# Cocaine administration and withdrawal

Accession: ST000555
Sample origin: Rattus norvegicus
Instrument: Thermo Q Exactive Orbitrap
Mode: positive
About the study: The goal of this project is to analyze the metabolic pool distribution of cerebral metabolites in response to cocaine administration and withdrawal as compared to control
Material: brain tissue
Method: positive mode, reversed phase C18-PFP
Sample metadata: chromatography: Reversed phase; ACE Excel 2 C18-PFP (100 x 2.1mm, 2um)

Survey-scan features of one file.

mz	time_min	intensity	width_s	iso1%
813.1	4.14	1.1e5	3	-
927.0	4.14	1.0e5	4	-
989.0	4.14	1.0e5	3	26
925.9	4.14	9.9e4	3	-
916.7	4.14	9.6e4	4	-
880.1	4.14	8.5e4	4	58
930.4	4.14	8.1e4	3	-
750.8	4.14	7.7e4	2	-
921.4	4.14	7.2e4	3	50
745.2	4.14	6.6e4	3	-
923.2	4.14	5.8e4	4	65
818.1	4.14	5.7e4	3	-
976.4	4.14	5.6e4	4	-
798.3	4.14	5.1e4	4	-
995.1	4.14	5.0e4	3	85
429.4	4.14	4.9e4	2	46
278.1	4.14	4.7e4	2	-
888.6	4.14	4.7e4	3	-
947.9	4.14	4.3e4	7	-
831.7	4.14	4.3e4	3	62
861.5	4.14	4.2e4	4	-
833.8	4.14	3.6e4	3	-
952.3	4.14	3.6e4	4	-
436.9	4.14	3.4e4	3	-
423.7	4.14	3.3e4	2	-
851.2	4.14	3.2e4	9	-
794.2	4.14	3.1e4	3	-
981.3	4.15	1.2e5	3	-
976.0	4.15	1.0e5	2	-
994.6	4.15	8.0e4	3	-
881.5	4.15	6.4e4	4	-
835.5	4.15	6.3e4	3	-
989.9	4.15	6.3e4	4	-
826.7	4.15	5.4e4	4	-
878.7	4.15	5.4e4	3	-
882.2	4.15	4.6e4	4	-
886.7	4.15	4.3e4	4	-
845.0	4.15	4.0e4	4	-
993.5	4.15	3.2e4	5	-
626.5	4.15	3.1e4	2	-
820.4	4.15	3.0e4	6	-
981.6	4.16	1.0e5	3	33
989.5	4.16	1.0e5	4	25
894.4	4.16	7.5e4	3	86
839.1	4.16	5.5e4	2	-
956.6	4.16	5.4e4	3	-
900.7	4.16	4.9e4	4	-
836.1	4.16	4.9e4	1	-
843.1	4.16	4.8e4	3	82
891.2	4.16	4.7e4	6	-
834.9	4.16	4.5e4	4	-
788.1	4.16	4.4e4	4	72
834.3	4.16	4.1e4	7	-
833.3	4.16	4.0e4	3	-
893.7	4.16	4.0e4	5	-
829.0	4.16	3.5e4	5	-
899.7	4.16	3.4e4	4	-
797.1	4.16	3.4e4	4	-
426.4	4.17	1.2e5	3	30
451.4	4.17	4.9e4	2	-
973.7	4.17	4.6e4	2	-
445.2	4.17	4.5e4	2	-
730.5	4.17	3.0e4	3	-
144.2	4.17	3.0e4	5	-
665.5	4.17	8.8e4	2	-
438.3	4.17	4.4e4	2	-
730.0	4.17	3.4e4	3	-
444.2	4.17	3.2e4	3	-
346.2	4.18	9.3e4	2	38
735.3	4.18	4.7e4	3	-
316.1	4.18	4.2e4	3	-
897.9	4.18	3.2e4	7	-
963.7	4.18	3.0e4	4	-
810.9	4.19	1.3e5	5	-
942.7	4.19	1.1e5	4	-
298.2	4.19	7.4e4	2	-
315.1	4.19	7.4e4	3	-
299.3	4.19	4.8e4	2	-
964.2	4.19	3.5e4	3	-
687.5	4.19	1.2e5	2	-
813.6	4.19	8.8e4	7	33
453.1	4.19	5.5e4	2	28
812.3	4.19	5.5e4	4	-
466.2	4.19	5.4e4	2	26
459.7	4.19	4.4e4	2	-
953.1	4.19	3.7e4	6	-
680.5	4.19	3.3e4	3	28
458.7	4.20	6.5e4	3	-
823.6	4.20	5.4e4	3	-
821.3	4.20	5.3e4	3	-
876.6	4.20	4.9e4	3	76
807.4	4.20	4.6e4	3	-
810.5	4.20	4.1e4	6	-
819.3	4.20	3.0e4	3	-
813.1	4.21	1.1e5	2	-
827.0	4.21	5.8e4	3	-
885.5	4.21	5.2e4	6	68
827.9	4.21	4.9e4	4	-
784.7	4.21	4.7e4	2	-
890.3	4.21	4.0e4	4	-
904.3	4.21	3.5e4	3	-
884.6	4.21	3.5e4	5	-
837.4	4.21	3.1e4	4	-
224.1	4.22	5.5e4	2	-
789.7	4.22	5.3e4	3	-
941.3	4.22	5.3e4	3	-
784.1	4.22	5.2e4	2	-
824.4	4.22	5.1e4	4	-
847.3	4.22	4.8e4	2	-
887.3	4.22	4.6e4	3	-
927.8	4.22	4.5e4	3	-
887.9	4.22	3.8e4	4	-
709.5	4.22	8.9e4	2	-
871.9	4.22	8.0e4	4	87
710.3	4.22	7.7e4	3	-
467.8	4.22	7.3e4	2	-
869.4	4.22	7.0e4	4	-
882.7	4.22	6.4e4	4	-
473.4	4.22	6.3e4	2	-
864.2	4.22	4.0e4	4	-
945.3	4.22	3.6e4	2	-
862.9	4.22	3.3e4	4	-
795.5	4.22	3.1e4	4	-
957.1	4.22	3.1e4	4	-
950.6	4.23	1.2e5	3	35
953.5	4.23	9.2e4	2	49
933.9	4.23	8.4e4	4	70
947.2	4.23	7.7e4	3	-
938.6	4.23	7.4e4	3	-
936.0	4.23	5.7e4	2	-
946.1	4.23	3.6e4	3	-
364.3	4.23	3.2e4	2	-
982.2	4.23	3.0e4	4	-
937.2	4.24	1.2e5	4	-
286.3	4.24	6.4e4	3	-
952.5	4.24	6.4e4	2	-
294.3	4.24	6.0e4	2	-
713.0	4.24	3.5e4	3	-
287.2	4.24	3.4e4	2	-
285.3	4.24	3.2e4	3	-
960.8	4.24	3.2e4	3	-
959.5	4.24	3.1e4	3	-
955.4	4.24	3.0e4	3	-
731.7	4.25	1.0e5	3	31
846.0	4.25	6.9e4	2	-
476.7	4.25	6.2e4	3	-
488.1	4.25	6.2e4	2	52
950.0	4.25	5.0e4	4	-
495.4	4.25	8.4e4	2	-
482.4	4.25	4.3e4	2	-
392.0	4.25	3.2e4	2	33
918.4	4.26	3.2e4	5	-
913.7	4.26	3.1e4	4	-
914.3	4.27	4.9e4	3	-
903.7	4.27	4.2e4	3	-
510.1	4.27	8.4e4	2	-
753.6	4.27	7.5e4	2	23
491.3	4.27	7.1e4	2	-
839.7	4.27	6.4e4	2	-
503.5	4.27	5.7e4	2	-
891.8	4.27	3.4e4	5	-
789.3	4.28	3.3e4	3	76
511.4	4.29	4.8e4	4	-
920.2	4.29	3.5e4	4	-
776.1	4.29	3.2e4	3	-
506.1	4.30	8.3e4	2	-
775.4	4.30	5.6e4	2	-
512.1	4.30	3.9e4	3	-
768.7	4.30	3.8e4	2	-
987.4	4.30	3.8e4	2	-
966.3	4.30	1.2e5	2	39
979.1	4.30	1.1e5	2	54
517.4	4.30	9.0e4	3	48
996.4	4.30	5.4e4	2	-
988.4	4.30	5.0e4	2	72
974.5	4.30	3.8e4	2	-
329.3	4.31	3.1e4	3	-
526.5	4.32	1.2e5	2	-
520.8	4.32	7.9e4	2	-
532.2	4.32	7.7e4	3	-
307.2	4.32	7.6e4	2	29
997.1	4.32	6.1e4	2	-
797.7	4.32	4.9e4	2	-
324.2	4.32	4.4e4	3	-
537.3	4.32	3.6e4	3	-
533.1	4.32	4.6e4	2	-
190.2	4.32	3.2e4	5	-
893.5	4.33	4.4e4	3	-
933.1	4.33	3.6e4	1	-
793.9	4.33	3.2e4	4	-
546.8	4.34	1.1e5	2	38
95.4	4.34	1.0e5	2	-
554.2	4.34	9.8e4	2	-
541.0	4.34	6.4e4	2	-
826.4	4.34	5.7e4	3	-
823.2	4.34	5.4e4	3	-
919.1	4.34	5.1e4	3	-
837.3	4.34	5.1e4	2	-
965.1	4.34	4.4e4	4	-
905.2	4.34	4.2e4	3	-
548.4	4.34	4.2e4	2	-
922.9	4.34	4.0e4	2	-
915.5	4.34	4.0e4	3	-
86.6	4.34	3.0e4	4	-
897.7	4.35	7.5e4	2	-
553.0	4.35	5.2e4	3	-
946.4	4.35	5.1e4	3	66
206.9	4.35	5.0e4	15	-
985.4	4.35	4.6e4	3	-
847.6	4.35	4.3e4	2	-
818.0	4.35	3.1e4	5	72
569.0	4.35	6.8e4	3	-
550.0	4.35	6.2e4	2	24
961.9	4.35	5.7e4	2	-
967.0	4.35	5.4e4	2	51
842.2	4.35	5.1e4	3	28
954.1	4.35	5.1e4	3	-
958.1	4.35	4.9e4	2	-
932.7	4.35	4.3e4	2	-
957.1	4.35	3.9e4	4	-
804.6	4.35	3.5e4	3	-
865.6	4.36	1.1e5	4	34
568.7	4.36	1.0e5	3	-
555.7	4.36	8.5e4	2	-
951.7	4.36	7.3e4	3	-
930.1	4.36	7.2e4	5	-
845.3	4.36	6.2e4	3	75
968.8	4.36	5.6e4	3	38
562.4	4.36	5.5e4	3	-
913.7	4.36	5.4e4	4	-
898.4	4.36	4.4e4	1	-
556.3	4.36	3.9e4	3	-
959.4	4.36	3.5e4	4	-
563.0	4.36	3.5e4	3	-
894.1	4.37	7.2e4	4	-
838.2	4.37	6.6e4	3	-
873.6	4.37	5.1e4	3	-
994.6	4.37	4.9e4	6	-
117.2	4.37	3.5e4	18	-
570.4	4.37	7.1e4	2	-
576.1	4.37	6.5e4	2	45
583.4	4.37	6.3e4	2	-
868.7	4.37	5.6e4	3	-
831.1	4.37	5.4e4	1	38
194.5	4.37	4.8e4	4	-
890.7	4.37	4.7e4	3	-
892.0	4.37	3.8e4	3	46
821.9	4.38	5.7e4	2	-
564.7	4.38	5.4e4	3	-
899.4	4.38	4.8e4	3	35
904.1	4.38	4.5e4	3	-
155.1	4.38	4.2e4	60	-
982.0	4.39	8.0e4	2	-
910.5	4.39	6.5e4	4	25
983.9	4.39	5.1e4	1	-
858.7	4.39	5.0e4	2	-
994.1	4.39	4.5e4	7	-
947.1	4.39	3.8e4	4	-
579.2	4.39	3.4e4	2	-
903.3	4.39	3.3e4	3	-
591.0	4.40	1.1e5	3	32
908.8	4.40	1.0e5	4	51
914.3	4.40	9.0e4	3	-
242.0	4.40	7.9e4	2	-
989.2	4.40	7.1e4	4	74
996.1	4.40	7.0e4	4	87
829.0	4.40	6.2e4	3	-
231.1	4.40	5.3e4	3	-
452.3	4.40	5.3e4	2	-
598.4	4.40	4.8e4	1	-
585.0	4.40	4.7e4	3	-
453.4	4.40	4.4e4	2	-
841.1	4.40	4.3e4	2	-
863.7	4.40	4.2e4	4	-
886.2	4.40	3.6e4	2	-
926.5	4.40	3.0e4	2	-
987.3	4.40	1.3e5	3	-
920.3	4.40	1.1e5	4	-
984.4	4.40	8.9e4	3	34
927.4	4.40	8.8e4	2	83
988.7	4.40	7.9e4	3	79
803.3	4.40	7.5e4	2	-
968.6	4.40	6.7e4	3	-
960.1	4.40	6.1e4	3	-
995.4	4.40	5.6e4	3	78
930.5	4.40	5.4e4	2	63
884.4	4.40	5.3e4	2	-
855.0	4.40	4.3e4	3	-
865.7	4.40	4.2e4	2	-
986.5	4.40	4.0e4	7	-
958.5	4.40	3.3e4	2	-
942.2	4.40	3.2e4	2	-
993.5	4.40	3.1e4	4	-
760.1	4.40	3.1e4	2	-
454.4	4.41	7.9e4	4	27
934.9	4.41	7.4e4	2	77
594.0	4.41	7.2e4	3	-
940.5	4.41	6.7e4	3	-
916.0	4.41	6.3e4	3	60
997.6	4.41	5.8e4	2	-
605.5	4.41	5.3e4	2	-
827.3	4.41	5.1e4	2	-
464.2	4.41	5.0e4	2	45
922.5	4.41	4.9e4	3	89
981.5	4.41	4.2e4	4	-
606.3	4.41	4.0e4	3	-
823.7	4.41	3.0e4	3	40
611.2	4.42	1.4e5	3	-
463.0	4.42	7.3e4	2	-
599.9	4.42	7.2e4	2	-
613.1	4.42	7.0e4	4	-
330.1	4.42	5.0e4	3	-
907.3	4.42	4.0e4	2	-
607.0	4.42	3.7e4	2	-
94.5	4.42	3.5e4	7	-
248.2	4.42	3.0e4	2	-
620.2	4.43	5.9e4	2	-
966.2	4.43	5.1e4	3	-
175.0	4.43	4.7e4	52	-
456.7	4.43	3.3e4	4	34
474.1	4.43	7.8e4	2	-
838.4	4.43	6.7e4	3	-
970.4	4.43	6.0e4	3	-
475.3	4.43	5.1e4	2	-
614.4	4.43	4.6e4	2	-
919.7	4.43	4.6e4	4	-
608.7	4.43	4.1e4	2	33
204.9	4.44	8.4e4	11	-
964.0	4.44	3.0e4	6	-
640.6	4.45	1.4e5	2	-
485.0	4.45	9.6e4	2	-
486.2	4.45	8.2e4	2	39
971.0	4.45	7.8e4	1	29
629.1	4.45	5.1e4	2	-
876.0	4.45	4.8e4	6	-
634.7	4.45	3.7e4	3	-
472.2	4.45	3.0e4	2	-
982.0	4.46	8.0e4	2	-
976.6	4.46	7.8e4	2	-
655.3	4.46	1.3e5	2	-
496.1	4.46	1.2e5	2	37
656.9	4.46	4.0e4	3	-
650.7	4.46	3.7e4	2	-
483.1	4.46	3.7e4	2	-
491.9	4.46	3.6e4	1	-
478.9	4.46	3.3e4	2	-
951.6	4.47	6.2e4	3	84
200.9	4.47	5.8e4	16	-
208.9	4.47	4.9e4	10	-
959.0	4.47	4.1e4	3	-
218.2	4.47	4.1e4	4	-
498.4	4.47	4.1e4	3	29
956.2	4.47	3.7e4	3	68
966.9	4.47	3.3e4	4	-
913.4	4.47	3.1e4	1	-
850.1	4.47	3.0e4	5	-
494.1	4.47	3.0e4	2	-
669.9	4.48	1.1e5	2	-
944.9	4.48	8.2e4	3	-
507.1	4.48	7.9e4	2	-
961.2	4.48	7.8e4	3	-
508.3	4.48	7.2e4	2	-
290.2	4.48	6.3e4	2	-
952.0	4.48	6.2e4	5	-
843.0	4.48	4.6e4	4	-
995.0	4.48	4.5e4	2	-
658.8	4.48	4.5e4	4	-
944.0	4.48	4.4e4	3	-
890.1	4.48	3.8e4	3	-
291.3	4.48	3.6e4	2	-
975.6	4.48	3.0e4	4	-
856.1	4.48	3.0e4	2	84
876.8	4.49	7.6e4	3	-
851.4	4.49	7.5e4	3	-
204.2	4.49	7.2e4	5	-
879.2	4.49	4.9e4	3	73
953.8	4.49	4.9e4	2	-
519.2	4.49	4.5e4	3	-
939.6	4.49	4.1e4	3	-
929.6	4.49	3.7e4	5	-
858.0	4.49	3.5e4	2	54
500.9	4.49	3.0e4	2	-
871.0	4.49	1.0e5	2	-
187.0	4.49	9.3e4	41	-
873.5	4.49	7.8e4	3	20
878.6	4.49	6.5e4	3	-
518.1	4.49	6.0e4	2	-
797.5	4.49	5.2e4	4	-
892.5	4.49	5.1e4	2	-
940.5	4.49	4.8e4	3	-
812.6	4.49	4.7e4	3	43
513.7	4.49	3.9e4	2	-
932.6	4.49	3.9e4	4	83
894.4	4.49	3.8e4	5	-
958.6	4.49	3.6e4	2	-
930.2	4.49	3.4e4	4	-
922.7	4.49	3.1e4	3	-
798.0	4.50	1.5e5	3	-
803.4	4.50	1.2e5	2	-
871.7	4.50	1.1e5	3	-
